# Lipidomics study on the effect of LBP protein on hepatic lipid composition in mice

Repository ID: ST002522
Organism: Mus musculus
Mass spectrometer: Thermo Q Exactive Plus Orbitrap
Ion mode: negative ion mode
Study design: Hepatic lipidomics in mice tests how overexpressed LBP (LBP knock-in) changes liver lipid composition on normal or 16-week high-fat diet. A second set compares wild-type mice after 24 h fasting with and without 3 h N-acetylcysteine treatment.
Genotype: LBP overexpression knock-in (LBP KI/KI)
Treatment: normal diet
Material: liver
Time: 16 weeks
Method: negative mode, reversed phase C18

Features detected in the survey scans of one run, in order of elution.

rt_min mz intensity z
7.32 664.4161 5.8e4 -
7.34 1439.7600 7.0e4 -
7.36 794.5037 7.9e4 -
7.36 501.8575 4.6e4 -
7.36 550.1678 4.4e4 -
7.36 672.8553 4.1e4 -
7.38 916.5272 1.6e5 1
7.38 901.5400 9.0e4 -
7.38 523.0859 5.4e4 -
7.38 360.9717 4.5e4 -
7.38 772.5109 4.4e4 -
7.41 704.4472 8.9e4 -
7.41 566.8334 8.3e4 -
7.41 446.3740 7.4e4 -
7.41 463.8932 5.1e4 -
7.41 244.8863 5.1e4 -
7.41 255.1945 4.6e4 -
7.41 333.9359 4.5e4 -
7.43 869.5138 2.0e5 1
7.43 745.4994 1.1e5 -
7.43 430.9253 7.8e4 -
7.43 512.8749 5.2e4 -
7.43 215.0237 4.9e4 -
7.43 237.1114 4.3e4 -
7.43 281.2103 4.2e4 -
7.45 734.4733 2.3e5 1
7.45 899.4853 1.2e5 -
7.45 380.7115 5.6e4 -
7.45 594.8507 5.3e4 -
7.45 566.9000 4.9e4 -
7.45 802.4581 4.9e4 -
7.45 587.2363 4.2e4 -
7.47 1167.6940 1.4e5 1
7.47 718.8512 8.5e4 -
7.47 228.7967 4.8e4 -
7.47 786.8385 4.3e4 -
7.50 795.5134 1.8e5 1
7.50 1151.6981 1.4e5 1
7.50 890.5118 1.0e5 -
7.50 866.5112 9.3e4 -
